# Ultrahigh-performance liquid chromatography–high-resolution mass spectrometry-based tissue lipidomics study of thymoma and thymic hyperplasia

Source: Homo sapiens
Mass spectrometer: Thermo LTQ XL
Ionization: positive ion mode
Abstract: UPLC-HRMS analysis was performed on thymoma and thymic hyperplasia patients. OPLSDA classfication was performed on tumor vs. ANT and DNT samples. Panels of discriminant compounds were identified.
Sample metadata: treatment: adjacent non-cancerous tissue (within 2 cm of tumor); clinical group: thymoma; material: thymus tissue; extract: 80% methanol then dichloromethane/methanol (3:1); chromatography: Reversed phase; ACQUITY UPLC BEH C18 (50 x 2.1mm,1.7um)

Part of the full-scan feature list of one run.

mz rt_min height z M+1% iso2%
865.794 16.84 3.5e3 - - -
160.096 16.84 2.6e3 - - -
315.384 16.84 2.2e3 - - -
1142.257 16.84 2.1e3 - - -
198.639 16.84 2.1e3 - - -
144.138 16.84 2.0e3 - - -
953.815 16.86 5.0e3 - - -
736.540 16.86 2.4e3 - - -
356.351 16.86 2.3e3 - - -
438.346 16.86 2.3e3 - - -
336.007 16.86 2.0e3 - - -
927.797 16.88 6.2e3 - - -
829.666 16.88 5.2e3 1 72 -
811.738 16.88 3.3e3 - - -
813.761 16.88 3.2e3 - - -
120.101 16.88 2.7e3 - - -
169.097 16.88 2.7e3 - - -
384.352 16.88 2.4e3 - - -
915.817 16.89 6.7e3 - - -
954.828 16.89 5.5e3 1 60 -
855.679 16.89 4.4e3 1 56 -
766.725 16.89 3.8e3 1 58 -
736.752 16.89 3.4e3 - - -
837.751 16.89 3.4e3 - - -
312.016 16.89 2.4e3 - - -
284.294 16.89 2.0e3 - - -
205.074 16.89 1.9e3 - - -
923.842 16.89 1.8e3 - - -
524.645 16.89 1.8e3 - - -
142.049 16.89 1.6e3 - - -
926.793 16.91 5.6e3 - - -
862.809 16.91 5.2e3 - - -
865.722 16.91 4.2e3 1 56 -
839.791 16.91 4.1e3 - - -
128.081 16.91 3.3e3 - - -
146.117 16.91 2.6e3 - - -
281.166 16.91 1.8e3 - - -
874.864 16.91 1.6e3 - - -
850.760 16.93 4.2e3 - - -
792.739 16.93 2.9e3 - - -
908.255 16.93 1.9e3 - - -
824.788 16.95 5.3e3 - - -
802.694 16.95 4.5e3 1 42 -
287.073 16.95 2.6e3 - - -
295.003 16.95 2.2e3 - - -
780.778 16.95 2.0e3 - - -
215.164 16.95 1.6e3 - - -
836.748 16.96 5.8e3 - - -
198.648 16.96 5.0e3 - - -
436.348 16.96 3.5e3 - - -
196.832 16.96 2.1e3 - - -
922.311 16.96 2.0e3 - - -
912.797 16.98 3.1e3 1 72 -
892.793 16.98 3.1e3 - - -
837.802 16.98 2.9e3 - - -
918.810 16.98 2.7e3 - - -
218.211 16.98 2.5e3 - - -
127.086 16.98 2.2e3 - - -
906.809 16.98 1.6e3 - - -
684.199 16.98 1.5e3 - - -
822.785 17.00 4.0e3 - - -
921.729 17.00 3.5e3 1 84 -
822.715 17.00 2.7e3 - - -
817.665 17.00 2.5e3 - - -
124.058 17.00 2.5e3 - - -
215.092 17.00 2.3e3 - - -
833.238 17.00 2.0e3 - - -
198.643 17.01 5.5e3 - - -
905.819 17.01 4.5e3 - - -
965.856 17.01 3.0e3 - - -
362.149 17.01 2.1e3 - - -
118.141 17.01 2.0e3 - - -
299.305 17.01 1.7e3 - - -
895.712 17.03 5.7e3 1 83 -
879.803 17.03 4.6e3 - - -
618.149 17.03 3.3e3 - - -
103.205 17.03 2.3e3 - - -
296.257 17.03 1.9e3 - - -
843.681 17.05 5.4e3 1 65 -
157.133 17.05 1.7e3 - - -
956.867 17.05 1.6e3 - - -
877.780 17.06 4.7e3 - - -
906.849 17.06 3.4e3 - - -
103.049 17.06 2.7e3 - - -
122.080 17.06 2.6e3 - - -
205.074 17.06 2.5e3 - - -
902.787 17.06 2.5e3 - - -
121.127 17.06 2.5e3 - - -
754.725 17.06 2.2e3 - - -
954.848 17.08 3.3e3 - - -
931.855 17.08 3.2e3 - - -
831.681 17.08 2.3e3 - - -
174.055 17.08 1.6e3 - - -
816.712 17.12 4.3e3 - - -
839.766 17.12 2.8e3 - - -
189.101 17.12 1.8e3 - - -
185.172 17.12 1.6e3 - - -
857.696 17.13 4.6e3 1 53 -
955.829 17.13 3.9e3 - - -
762.765 17.13 3.7e3 - - -
780.741 17.13 3.4e3 1 48 -
893.815 17.13 2.0e3 - - -
487.037 17.13 1.9e3 - - -
356.351 17.13 1.6e3 - - -
180.159 17.13 1.3e3 - - -
841.794 17.15 2.7e3 - - -
924.819 17.15 2.7e3 - - -
880.792 17.15 2.5e3 - - -
273.253 17.15 2.0e3 - - -
198.655 17.15 2.0e3 - - -
832.770 17.15 1.8e3 - - -
884.715 17.15 1.5e3 - - -
815.706 17.17 6.8e3 - - -
982.860 17.17 4.2e3 1 46 -
698.252 17.17 2.2e3 - - -
807.759 17.17 2.0e3 - - -
438.347 17.17 1.9e3 - - -
845.697 17.18 6.8e3 1 56 -
867.737 17.18 5.7e3 1 66 -
954.826 17.18 4.9e3 - - -
794.755 17.18 2.6e3 - - -
198.637 17.18 2.3e3 - - -
824.730 17.20 4.7e3 - - -
942.844 17.20 4.7e3 1 48 -
568.564 17.20 2.5e3 - - -
893.753 17.20 2.1e3 - - -
736.539 17.20 1.9e3 - - -
167.012 17.20 1.7e3 - - -
198.651 17.22 4.0e3 - - -
806.757 17.22 3.3e3 - - -
465.375 17.22 2.5e3 - - -
883.711 17.22 2.3e3 - - -
275.211 17.22 2.0e3 - - -
279.093 17.22 1.9e3 - - -
294.148 17.22 1.6e3 - - -
824.799 17.23 4.8e3 - - -
103.049 17.23 2.9e3 - - -
795.759 17.23 2.4e3 - - -
298.346 17.23 1.7e3 - - -
257.174 17.23 1.4e3 - - -
876.827 17.25 7.1e3 - - -
890.846 17.25 4.5e3 - - -
965.844 17.25 3.0e3 - - -
315.381 17.25 2.3e3 - - -
833.239 17.25 2.0e3 - - -
391.270 17.25 1.9e3 - - -
190.787 17.25 1.9e3 - - -
853.780 17.27 4.1e3 - - -
174.112 17.27 3.6e3 - - -
878.779 17.27 2.9e3 - - -
219.203 17.27 1.8e3 - - -
204.122 17.27 1.5e3 - - -
923.742 17.29 6.2e3 1 48 -
871.712 17.29 5.4e3 1 65 -
198.644 17.29 5.3e3 - - -
794.570 17.29 4.5e3 - - -
267.065 17.29 3.0e3 - - -
960.892 17.29 2.6e3 1 80 -
241.465 17.29 2.3e3 - - -
103.540 17.29 2.2e3 - - -
209.023 17.29 1.8e3 - - -
340.924 17.29 1.7e3 - - -
820.772 17.30 2.1e3 - - -
283.282 17.32 2.1e3 - - -
956.860 17.34 7.0e3 - - -
198.646 17.34 6.0e3 - - -
429.267 17.34 4.1e3 - - -
794.584 17.34 3.9e3 - - -
618.143 17.34 3.2e3 - - -
344.227 17.34 2.4e3 - - -
699.593 17.34 2.3e3 - - -
246.170 17.34 2.2e3 - - -
129.101 17.35 3.8e3 - - -
436.349 17.35 2.7e3 - - -
920.859 17.35 2.5e3 - - -
122.080 17.35 1.9e3 - - -
336.007 17.35 1.5e3 - - -
198.655 17.37 2.6e3 - - -
624.626 17.37 2.3e3 - - -
146.117 17.37 2.2e3 - - -
487.037 17.37 2.1e3 - - -
246.242 17.37 1.9e3 - - -
230.175 17.37 1.9e3 - - -
922.310 17.37 1.6e3 - - -
804.704 17.37 1.5e3 - - -
870.756 17.39 5.1e3 - - -
954.844 17.39 4.4e3 - - -
869.753 17.39 4.2e3 - - -
836.805 17.39 3.3e3 - - -
316.963 17.39 2.8e3 - - -
426.996 17.39 1.6e3 - - -
131.162 17.39 1.4e3 - - -
808.771 17.40 3.3e3 - - -
895.769 17.40 2.1e3 - - -
336.310 17.40 1.5e3 - - -
361.364 17.40 1.4e3 - - -
843.738 17.42 4.3e3 1 81 34
244.191 17.42 3.0e3 - - -
362.150 17.42 2.4e3 - - -
391.273 17.42 1.9e3 - - -
